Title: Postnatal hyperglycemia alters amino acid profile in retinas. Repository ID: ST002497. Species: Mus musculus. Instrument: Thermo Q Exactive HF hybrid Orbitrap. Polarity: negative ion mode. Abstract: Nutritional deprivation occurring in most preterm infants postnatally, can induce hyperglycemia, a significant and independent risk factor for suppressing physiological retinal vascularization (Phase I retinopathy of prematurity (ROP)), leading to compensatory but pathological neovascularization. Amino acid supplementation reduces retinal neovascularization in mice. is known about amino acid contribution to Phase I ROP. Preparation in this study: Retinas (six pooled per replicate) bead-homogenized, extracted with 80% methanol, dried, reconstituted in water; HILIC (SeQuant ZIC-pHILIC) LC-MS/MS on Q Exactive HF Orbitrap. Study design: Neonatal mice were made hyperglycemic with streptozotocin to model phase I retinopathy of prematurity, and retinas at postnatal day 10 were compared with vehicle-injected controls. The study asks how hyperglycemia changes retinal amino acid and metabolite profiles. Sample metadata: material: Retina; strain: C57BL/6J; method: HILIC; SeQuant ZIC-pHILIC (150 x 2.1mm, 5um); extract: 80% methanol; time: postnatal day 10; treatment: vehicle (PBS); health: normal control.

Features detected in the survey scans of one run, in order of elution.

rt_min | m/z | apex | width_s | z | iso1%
8.67 | 345.0224 | 2.2e4 | 19 | - | -
8.67 | 518.0868 | 2.0e4 | 15 | - | -
8.67 | 129.0452 | 1.8e4 | 27 | - | -
8.67 | 372.9705 | 1.7e4 | 17 | - | -
8.67 | 233.0296 | 1.6e4 | 15 | - | -
8.69 | 85.0283 | 1.5e5 | 76 | - | -
8.69 | 294.9930 | 8.1e4 | 22 | - | -
8.69 | 496.1049 | 6.6e4 | 15 | - | -
8.69 | 146.0811 | 5.9e4 | 19 | - | -
8.69 | 324.0070 | 2.3e4 | 19 | - | -
8.69 | 215.1029 | 1.7e4 | 20 | - | -
8.71 | 345.0551 | 1.3e5 | 16 | 1 | 12
8.71 | 234.0238 | 8.8e4 | 22 | 1 | 8
8.71 | 150.0734 | 6.9e4 | 12 | - | -
8.71 | 367.0370 | 4.5e4 | 19 | 1 | 12
8.71 | 361.1303 | 2.8e4 | 19 | - | -
8.71 | 293.9968 | 2.6e4 | 18 | - | -
8.71 | 91.0388 | 2.5e4 | 16 | - | -
8.71 | 336.8980 | 2.4e4 | 24 | 1 | 30
8.71 | 205.9988 | 1.6e4 | 20 | - | -
8.73 | 212.0158 | 1.5e5 | 25 | - | -
8.73 | 150.0074 | 8.0e4 | 9 | - | -
8.73 | 190.9706 | 3.4e4 | 14 | - | -
8.73 | 364.0519 | 2.7e4 | 58 | - | -
8.75 | 102.0548 | 8.0e4 | 19 | - | -
8.75 | 94.9625 | 3.5e4 | 44 | - | -
8.75 | 152.0453 | 1.9e4 | 31 | - | -
8.75 | 256.0059 | 1.8e4 | 23 | - | -
8.78 | 277.9880 | 2.8e4 | 23 | - | -
8.80 | 300.0391 | 1.0e5 | 52 | 1 | 10
8.80 | 186.0776 | 5.6e4 | 14 | - | -
8.80 | 157.0510 | 4.4e4 | 14 | - | -
8.80 | 130.0398 | 4.2e4 | 14 | - | -
8.80 | 134.0348 | 4.1e4 | 29 | - | -
8.80 | 175.0616 | 3.2e4 | 13 | - | -
8.80 | 149.0458 | 2.8e4 | 18 | - | -
8.80 | 189.0773 | 2.7e4 | 8 | - | -
8.80 | 162.9590 | 2.4e4 | 15 | - | -
8.80 | 198.0776 | 2.4e4 | 16 | - | -
8.80 | 172.0618 | 2.1e4 | 18 | - | -
8.80 | 173.0823 | 2.0e4 | 16 | - | -
8.80 | 252.0086 | 1.9e4 | 25 | - | -
8.80 | 161.0460 | 1.7e4 | 10 | - | -
8.80 | 204.0881 | 1.5e4 | 23 | - | -
8.82 | 132.0555 | 1.4e5 | 13 | - | -
8.82 | 131.0351 | 8.3e4 | 14 | - | -
8.82 | 455.1156 | 7.8e4 | 11 | 1 | 22
8.82 | 136.0505 | 5.6e4 | 13 | - | -
8.82 | 148.0505 | 5.6e4 | 14 | - | -
8.82 | 122.0348 | 4.8e4 | 29 | - | -
8.82 | 233.0773 | 4.2e4 | 15 | - | -
8.82 | 477.0977 | 4.2e4 | 10 | - | -
8.82 | 179.0340 | 4.1e4 | 19 | - | -
8.82 | 159.0666 | 3.9e4 | 15 | - | -
8.82 | 147.0665 | 3.5e4 | 29 | - | -
8.82 | 118.0399 | 2.7e4 | 15 | - | -
8.82 | 162.0662 | 2.6e4 | 13 | - | -
8.85 | 76.9688 | 1.3e5 | 243 | - | -
8.85 | 433.1334 | 8.0e4 | 13 | 1 | 15
8.85 | 188.9384 | 2.4e4 | 15 | - | -
8.85 | 152.0011 | 2.1e4 | 13 | - | -
8.87 | 128.0705 | 1.2e5 | 16 | - | -
8.89 | 145.0508 | 1.2e5 | 14 | - | -
8.89 | 163.0615 | 7.9e4 | 29 | - | -
8.89 | 133.0508 | 6.5e4 | 14 | - | -
8.89 | 121.0508 | 5.7e4 | 29 | - | -
8.89 | 240.0541 | 4.2e4 | 21 | - | -
8.89 | 171.0667 | 4.0e4 | 13 | - | -
8.89 | 232.9241 | 3.2e4 | 48 | - | -
8.89 | 177.0330 | 2.1e4 | 35 | - | -
8.89 | 410.0306 | 1.9e4 | 12 | - | -
8.89 | 143.0451 | 1.7e4 | 18 | - | -
8.92 | 89.0084 | 2.5e4 | 18 | - | -
8.94 | 344.0585 | 8.5e4 | 29 | - | -
8.94 | 308.0983 | 5.0e4 | 14 | 1 | 14
8.96 | 94.9630 | 3.4e4 | 15 | - | -
8.98 | 281.9997 | 9.1e4 | 14 | 1 | 12
8.98 | 125.8990 | 7.4e4 | 63 | - | -
8.98 | 282.1715 | 6.0e4 | 10 | - | -
8.98 | 198.9795 | 3.8e4 | 15 | - | -
8.98 | 305.0693 | 3.4e4 | 25 | - | -
8.98 | 588.1620 | 3.2e4 | 21 | 1 | 22
8.98 | 474.1111 | 1.8e4 | 22 | - | -
8.98 | 871.2539 | 1.7e4 | 15 | - | -
9.01 | 95.9790 | 1.5e5 | 251 | - | -
9.01 | 175.0613 | 2.2e4 | 10 | - | -
9.01 | 121.0809 | 1.8e4 | 16 | - | -
9.03 | 371.0828 | 1.4e5 | 15 | 1 | 12
9.03 | 116.0929 | 3.8e4 | 16 | - | -
9.05 | 587.1584 | 1.5e5 | 21 | - | -
9.05 | 366.0664 | 1.2e5 | 25 | - | -
9.05 | 848.2691 | 7.4e4 | 16 | 1 | 32
9.05 | 94.9959 | 3.6e4 | 23 | - | -
9.05 | 345.0796 | 3.1e4 | 23 | - | -
9.05 | 462.1478 | 2.6e4 | 11 | - | -
9.05 | 91.0388 | 2.2e4 | 15 | - | -
9.05 | 200.9765 | 1.6e4 | 12 | - | -
9.07 | 119.0338 | 7.3e4 | 16 | - | -
9.07 | 870.2511 | 4.0e4 | 18 | - | -
9.07 | 892.2326 | 2.4e4 | 18 | 1 | 44
9.07 | 305.0626 | 2.3e4 | 15 | - | -
9.07 | 493.1723 | 1.8e4 | 29 | - | -
9.10 | 456.1007 | 3.2e4 | 27 | 1 | 22
9.12 | 105.0181 | 7.5e4 | 15 | - | -
9.12 | 159.0667 | 3.7e4 | 15 | - | -
9.12 | 171.0668 | 3.7e4 | 14 | - | -
9.12 | 157.0511 | 3.7e4 | 5 | - | -
9.12 | 121.0395 | 3.5e4 | 28 | - | -
9.12 | 90.0086 | 3.2e4 | 5 | - | -
9.12 | 175.0615 | 2.0e4 | 7 | - | -
9.14 | 88.0392 | 7.5e4 | 14 | - | -
9.14 | 232.0643 | 7.3e4 | 14 | 1 | 11
9.14 | 341.0721 | 4.6e4 | 15 | - | -
9.14 | 609.1402 | 4.6e4 | 22 | - | -
9.14 | 245.0427 | 4.3e4 | 12 | - | -
9.14 | 131.0450 | 4.1e4 | 15 | - | -
9.14 | 154.0862 | 2.8e4 | 53 | - | -
9.16 | 277.0860 | 1.4e5 | 12 | 1 | 11
9.16 | 281.9966 | 6.1e4 | 15 | - | -
9.16 | 212.0227 | 4.4e4 | 15 | - | -
9.16 | 114.0765 | 3.2e4 | 10 | - | -
9.16 | 472.0955 | 2.0e4 | 25 | - | -
9.16 | 145.0607 | 1.9e4 | 16 | - | -
9.16 | 388.0486 | 1.6e4 | 25 | - | -
9.19 | 145.0509 | 5.7e4 | 6 | - | -
9.19 | 114.0325 | 5.0e4 | 8 | - | -
9.19 | 419.1294 | 3.3e4 | 11 | - | -
9.19 | 143.0338 | 2.4e4 | 23 | - | -
9.21 | 365.0358 | 7.9e4 | 61 | - | -
9.21 | 222.0435 | 3.2e4 | 17 | - | -
9.21 | 378.1040 | 2.2e4 | 21 | - | -
9.21 | 91.0385 | 1.8e4 | 9 | - | -
9.24 | 103.9977 | 8.9e4 | 213 | - | -
9.24 | 306.0827 | 6.2e4 | 14 | - | -
9.24 | 259.0043 | 5.9e4 | 15 | - | -
9.24 | 225.0544 | 4.2e4 | 45 | - | -
9.24 | 177.0395 | 2.7e4 | 23 | - | -
9.24 | 288.0721 | 2.6e4 | 12 | - | -
9.24 | 154.0474 | 2.6e4 | 11 | - | -
9.24 | 288.0211 | 1.8e4 | 12 | - | -
9.24 | 210.0432 | 1.6e4 | 12 | - | -
9.26 | 236.0042 | 1.0e5 | 28 | - | -
9.26 | 253.0310 | 2.1e4 | 44 | - | -
9.26 | 301.1402 | 1.8e4 | 17 | - | -
9.28 | 125.8990 | 1.1e5 | 34 | - | -
9.28 | 122.9745 | 4.5e4 | 68 | - | -
9.28 | 507.1225 | 2.6e4 | 10 | - | -
9.28 | 746.2512 | 2.3e4 | 13 | 1 | 31
9.30 | 206.0298 | 1.4e5 | 51 | - | -
9.30 | 96.9762 | 1.1e5 | 53 | - | -
9.30 | 485.1402 | 6.6e4 | 11 | 1 | 20
9.30 | 228.9928 | 5.9e4 | 50 | 1 | 10
9.30 | 114.0331 | 4.4e4 | 11 | - | -
9.30 | 381.0309 | 4.4e4 | 54 | - | -
9.30 | 283.0681 | 4.0e4 | 14 | - | -
9.30 | 226.0384 | 2.7e4 | 26 | - | -
9.30 | 140.9851 | 2.2e4 | 48 | - | -
9.30 | 162.9590 | 2.0e4 | 14 | - | -
9.33 | 187.1079 | 9.2e4 | 14 | 1 | 8
9.33 | 463.1583 | 5.5e4 | 17 | - | -
9.33 | 94.9625 | 3.4e4 | 8 | - | -
9.33 | 308.0125 | 2.7e4 | 23 | - | -
9.33 | 89.0082 | 2.4e4 | 13 | - | -
9.33 | 403.5554 | 2.2e4 | 13 | - | -
9.33 | 221.0594 | 1.6e4 | 22 | - | -
9.35 | 167.0121 | 1.1e5 | 13 | - | -
9.35 | 242.0405 | 1.1e5 | 23 | - | -
9.35 | 145.0508 | 4.1e4 | 15 | - | -
9.35 | 228.0983 | 1.8e4 | 16 | - | -
9.35 | 159.0663 | 1.7e4 | 11 | - | -
9.35 | 216.0982 | 1.6e4 | 17 | - | -
9.37 | 146.9648 | 1.6e4 | 16 | - | -
9.40 | 360.1047 | 2.6e4 | 16 | - | -
9.40 | 270.0651 | 2.5e4 | 16 | - | -
9.40 | 202.0824 | 1.8e4 | 17 | - | -
9.40 | 218.0217 | 1.7e4 | 21 | - | -
9.42 | 189.0031 | 1.3e5 | 53 | - | -
9.42 | 132.0290 | 1.2e5 | 13 | - | -
9.42 | 405.1041 | 1.1e5 | 16 | 1 | 20
9.42 | 180.0230 | 7.5e4 | 13 | - | -
9.42 | 180.1103 | 6.7e4 | 11 | 1 | 11
9.42 | 391.1544 | 6.4e4 | 13 | 1 | 16
9.42 | 382.1207 | 6.2e4 | 19 | - | -
9.42 | 205.0821 | 3.9e4 | 20 | - | -
9.42 | 371.1093 | 3.7e4 | 16 | - | -
9.42 | 265.0439 | 3.7e4 | 13 | - | -
9.42 | 94.9631 | 3.2e4 | 20 | - | -
9.42 | 364.0589 | 3.1e4 | 13 | - | -
9.42 | 399.0961 | 3.1e4 | 13 | - | -
9.42 | 243.0617 | 2.9e4 | 15 | - | -
9.42 | 415.1313 | 2.9e4 | 16 | - | -
9.42 | 596.2058 | 2.6e4 | 12 | - | -
9.42 | 116.9273 | 2.1e4 | 6 | - | -
9.42 | 336.8981 | 2.0e4 | 17 | - | -
9.42 | 392.0597 | 2.0e4 | 15 | - | -
9.42 | 114.0185 | 1.9e4 | 16 | - | -
9.42 | 324.0569 | 1.9e4 | 15 | - | -
9.42 | 175.0601 | 1.7e4 | 20 | - | -
9.42 | 300.1197 | 1.6e4 | 19 | - | -
9.45 | 361.1403 | 1.4e5 | 9 | 1 | 21
9.45 | 586.1785 | 7.3e4 | 11 | 1 | 38
9.45 | 189.0895 | 7.0e4 | 13 | - | -
9.45 | 163.0390 | 6.4e4 | 15 | - | -
9.45 | 170.9959 | 4.7e4 | 23 | - | -
9.45 | 93.0177 | 3.9e4 | 61 | - | -
9.45 | 371.1674 | 3.5e4 | 9 | - | -
9.45 | 119.0490 | 3.2e4 | 15 | - | -
9.45 | 364.1101 | 3.2e4 | 17 | - | -
9.45 | 159.0400 | 2.9e4 | 16 | - | -
9.45 | 181.0630 | 2.8e4 | 16 | - | -
9.45 | 427.0858 | 2.2e4 | 19 | - | -
9.45 | 207.0290 | 2.1e4 | 13 | - | -
9.45 | 246.1089 | 2.0e4 | 17 | - | -
9.45 | 355.0304 | 1.9e4 | 9 | - | -
9.45 | 789.2351 | 1.9e4 | 9 | - | -
9.45 | 376.0647 | 1.7e4 | 20 | - | -
9.47 | 212.0750 | 6.2e4 | 20 | - | -
9.47 | 295.0838 | 4.2e4 | 12 | - | -
9.47 | 290.0879 | 4.1e4 | 18 | - | -
9.47 | 175.0714 | 2.9e4 | 40 | - | -
9.47 | 196.0735 | 2.7e4 | 13 | - | -
9.50 | 338.0856 | 5.0e4 | 12 | 1 | 17
9.50 | 239.0030 | 4.7e4 | 12 | - | -
9.50 | 334.9913 | 4.0e4 | 13 | - | -
9.50 | 241.0937 | 3.1e4 | 20 | - | -
9.50 | 305.0446 | 3.0e4 | 32 | - | -
9.50 | 316.9805 | 2.9e4 | 12 | - | -
9.53 | 138.0218 | 3.0e4 | 17 | - | -
9.53 | 173.0808 | 1.6e4 | 16 | - | -
9.55 | 293.0488 | 1.0e5 | 9 | - | -
9.55 | 308.9948 | 9.4e4 | 12 | - | -
9.55 | 220.0068 | 7.3e4 | 9 | - | -
9.55 | 544.2280 | 4.4e4 | 9 | 1 | 23
9.55 | 345.0672 | 3.8e4 | 13 | - | -
9.55 | 279.0526 | 3.0e4 | 11 | - | -
9.55 | 271.0667 | 2.6e4 | 9 | - | -
9.55 | 91.0388 | 2.0e4 | 17 | - | -
9.57 | 245.1138 | 5.1e4 | 15 | 1 | 16
9.57 | 171.0765 | 4.5e4 | 20 | - | -
9.57 | 351.1988 | 3.0e4 | 11 | - | -
9.57 | 522.2457 | 2.9e4 | 10 | 1 | 29
9.57 | 157.0108 | 2.1e4 | 11 | - | -
9.57 | 416.1422 | 1.9e4 | 8 | - | -
9.57 | 238.0067 | 1.6e4 | 15 | - | -
9.59 | 326.0726 | 5.5e4 | 15 | - | -
9.59 | 363.1537 | 5.2e4 | 11 | - | -
9.59 | 145.0508 | 3.1e4 | 11 | - | -
9.59 | 242.1141 | 2.9e4 | 17 | - | -
9.59 | 163.0616 | 1.7e4 | 9 | - | -
9.62 | 332.1250 | 6.4e4 | 15 | 1 | 17
9.62 | 524.2591 | 2.1e4 | 8 | - | -
9.62 | 326.0620 | 1.8e4 | 9 | - | -
9.64 | 194.8677 | 6.7e4 | 43 | - | -
9.64 | 345.1036 | 4.3e4 | 14 | - | -
9.64 | 144.0654 | 2.7e4 | 16 | - | -
9.64 | 502.2772 | 2.3e4 | 9 | - | -
9.64 | 304.0799 | 1.9e4 | 9 | - | -
9.66 | 369.0984 | 5.2e4 | 15 | - | -
9.66 | 159.0764 | 2.4e4 | 15 | - | -
9.66 | 280.1048 | 2.1e4 | 19 | - | -
9.66 | 132.0655 | 2.0e4 | 16 | - | -
9.68 | 107.9329 | 1.3e5 | 42 | - | -
9.68 | 196.8659 | 5.8e4 | 42 | - | -
9.68 | 218.0486 | 2.4e4 | 19 | - | -
9.68 | 207.8291 | 1.9e4 | 32 | - | -
9.70 | 148.0617 | 7.1e4 | 19 | - | -
9.70 | 225.0373 | 6.7e4 | 15 | 1 | 9
9.70 | 152.9947 | 2.9e4 | 15 | - | -
9.70 | 204.0869 | 2.1e4 | 13 | - | -
9.73 | 160.0968 | 1.4e5 | 15 | 1 | 6
9.73 | 141.0158 | 9.2e4 | 19 | - | -
9.73 | 185.0058 | 7.2e4 | 19 | - | -
9.73 | 383.2034 | 6.0e4 | 12 | 1 | 19
9.73 | 544.3090 | 3.5e4 | 11 | 1 | 26
9.73 | 209.0659 | 3.0e4 | 16 | - | -
9.73 | 221.1136 | 2.1e4 | 12 | - | -
9.73 | 144.0291 | 1.9e4 | 31 | - | -
9.73 | 361.1252 | 1.9e4 | 16 | - | -
9.75 | 262.1292 | 1.3e5 | 12 | 1 | 12
9.75 | 203.8336 | 5.8e4 | 32 | - | -
9.75 | 205.8318 | 4.7e4 | 31 | - | -
9.75 | 350.0726 | 4.2e4 | 12 | - | -
9.75 | 132.0556 | 4.1e4 | 28 | - | -
9.75 | 364.0521 | 4.0e4 | 16 | - | -
9.75 | 145.0509 | 3.8e4 | 11 | - | -
9.75 | 163.0615 | 2.9e4 | 18 | - | -
9.75 | 146.0811 | 2.9e4 | 17 | - | -
9.75 | 130.0498 | 2.9e4 | 15 | - | -
9.75 | 186.0776 | 2.0e4 | 25 | - | -
9.75 | 381.2241 | 1.9e4 | 11 | - | -
9.75 | 334.1141 | 1.5e4 | 19 | - | -
9.77 | 158.1176 | 1.3e5 | 13 | 1 | 9
9.77 | 211.0006 | 1.2e5 | 13 | 1 | 5
9.77 | 99.0440 | 5.0e4 | 15 | - | -
9.77 | 206.1026 | 3.5e4 | 15 | - | -
9.77 | 222.0368 | 2.0e4 | 11 | - | -
9.77 | 332.0621 | 1.8e4 | 11 | - | -
9.77 | 343.1143 | 1.8e4 | 13 | - | -
9.79 | 163.0237 | 9.7e4 | 13 | - | -
9.79 | 175.0238 | 3.8e4 | 17 | - | -
9.79 | 144.1019 | 3.3e4 | 12 | - | -
9.79 | 406.1480 | 1.6e4 | 12 | - | -
9.79 | 265.0302 | 1.5e4 | 16 | - | -
9.82 | 201.0872 | 3.1e4 | 13 | - | -
9.82 | 323.0617 | 2.7e4 | 11 | - | -
9.82 | 131.0351 | 2.3e4 | 15 | - | -
9.82 | 353.0724 | 1.8e4 | 11 | - | -
9.84 | 437.0699 | 4.7e4 | 13 | - | -
9.84 | 357.0673 | 3.8e4 | 32 | - | -
9.84 | 341.0722 | 3.5e4 | 11 | - | -
9.84 | 337.0887 | 2.1e4 | 11 | - | -
9.84 | 91.0385 | 1.9e4 | 19 | - | -
9.84 | 315.0931 | 1.7e4 | 11 | - | -
9.84 | 338.0551 | 1.6e4 | 11 | - | -
9.86 | 214.8322 | 5.6e4 | 24 | - | -
9.86 | 145.0607 | 3.9e4 | 19 | - | -
9.86 | 103.0025 | 3.6e4 | 21 | - | -
9.86 | 224.9986 | 2.1e4 | 24 | - | -
9.86 | 356.0657 | 1.9e4 | 11 | - | -
9.88 | 96.9762 | 9.7e4 | 188 | - | -
9.88 | 212.8340 | 5.7e4 | 33 | - | -
9.88 | 173.0922 | 4.9e4 | 13 | - | -
9.88 | 221.7999 | 4.5e4 | 16 | - | -
9.88 | 325.0409 | 3.8e4 | 27 | - | -
9.88 | 225.7951 | 3.0e4 | 12 | - | -
9.88 | 371.0828 | 2.9e4 | 11 | - | -
9.88 | 267.0249 | 2.8e4 | 12 | - | -
9.88 | 401.0571 | 2.7e4 | 12 | - | -
9.88 | 245.1139 | 2.6e4 | 15 | - | -
9.88 | 246.9807 | 1.9e4 | 21 | - | -
9.88 | 216.8294 | 1.7e4 | 26 | - | -
9.90 | 252.0655 | 6.5e4 | 20 | - | -
9.90 | 252.0543 | 6.4e4 | 18 | - | -
9.90 | 211.0387 | 5.4e4 | 20 | - | -
9.90 | 164.0377 | 5.0e4 | 15 | - | -
9.90 | 145.0508 | 3.0e4 | 6 | - | -
9.90 | 170.0515 | 1.7e4 | 12 | - | -
9.93 | 223.7978 | 5.1e4 | 17 | - | -
9.93 | 348.0868 | 3.3e4 | 15 | - | -
9.93 | 199.0005 | 3.0e4 | 12 | - | -
9.93 | 405.0960 | 2.8e4 | 12 | - | -
9.95 | 188.9385 | 4.7e4 | 12 | - | -
9.95 | 122.9664 | 3.4e4 | 16 | - | -
9.95 | 91.0050 | 1.5e4 | 44 | - | -
9.98 | 162.9590 | 5.2e4 | 12 | - | -
9.98 | 166.9564 | 3.4e4 | 14 | - | -
9.98 | 194.9902 | 3.0e4 | 14 | - | -
9.98 | 134.9720 | 2.2e4 | 12 | - | -
9.98 | 156.9420 | 2.1e4 | 14 | - | -
9.98 | 232.9241 | 1.9e4 | 11 | - | -
10.00 | 258.9819 | 3.0e4 | 15 | - | -
10.00 | 184.9670 | 2.7e4 | 14 | - | -
10.00 | 194.9390 | 2.7e4 | 12 | - | -
10.00 | 342.0737 | 2.5e4 | 11 | - | -
10.02 | 180.9252 | 3.6e4 | 11 | - | -
10.02 | 260.9798 | 3.1e4 | 15 | - | -
10.04 | 257.8188 | 3.0e4 | 9 | - | -
10.04 | 255.8216 | 2.9e4 | 9 | - | -
10.04 | 145.0509 | 1.9e4 | 7 | - | -
10.04 | 182.8096 | 1.7e4 | 26 | - | -
10.04 | 258.0728 | 1.5e4 | 14 | - | -
10.07 | 222.7642 | 2.6e4 | 11 | - | -
10.07 | 176.8250 | 2.4e4 | 10 | - | -
10.09 | 140.9181 | 1.3e5 | 18 | - | -
10.09 | 176.8164 | 1.1e5 | 15 | - | -
10.09 | 254.9329 | 7.1e4 | 19 | - | -
10.09 | 198.8915 | 2.3e4 | 10 | - | -
10.09 | 213.7833 | 2.0e4 | 19 | - | -
10.09 | 200.8886 | 1.9e4 | 7 | - | -
10.09 | 135.0301 | 1.9e4 | 53 | - | -
10.09 | 220.7758 | 1.8e4 | 18 | - | -
10.09 | 211.7855 | 1.7e4 | 7 | - | -
10.11 | 214.7823 | 1.5e5 | 18 | - | -
10.11 | 142.9161 | 1.5e5 | 17 | - | -
10.11 | 216.7801 | 1.3e5 | 18 | - | -
10.11 | 212.7851 | 9.2e4 | 18 | - | -
10.11 | 252.9349 | 8.1e4 | 18 | - | -
10.11 | 96.9861 | 5.2e4 | 7 | - | -
10.11 | 260.7301 | 5.1e4 | 12 | - | -
10.11 | 180.8117 | 4.5e4 | 17 | - | -
10.11 | 286.9116 | 3.7e4 | 25 | - | -
10.11 | 171.8301 | 3.6e4 | 20 | - | -
10.11 | 118.9505 | 3.3e4 | 22 | - | -
10.11 | 132.9193 | 1.8e4 | 11 | - | -
10.11 | 256.7347 | 1.8e4 | 13 | - | -
10.11 | 134.9164 | 1.7e4 | 16 | - | -
10.13 | 218.7771 | 4.4e4 | 14 | - | -
10.13 | 258.7326 | 4.3e4 | 14 | - | -
10.13 | 94.9918 | 1.7e4 | 192 | - | -
10.16 | 136.8763 | 7.9e4 | 12 | - | -
10.16 | 254.8815 | 7.2e4 | 17 | - | -
10.16 | 269.9616 | 7.2e4 | 18 | - | -
10.16 | 271.9595 | 6.9e4 | 15 | - | -
10.16 | 252.8836 | 6.8e4 | 15 | - | -
10.16 | 138.8744 | 5.7e4 | 14 | - | -
10.16 | 130.9561 | 5.4e4 | 15 | - | -
10.16 | 429.1261 | 4.4e4 | 17 | - | -
10.16 | 138.8590 | 3.8e4 | 23 | - | -
10.16 | 288.9562 | 3.6e4 | 17 | - | -
10.16 | 262.7279 | 3.0e4 | 12 | - | -
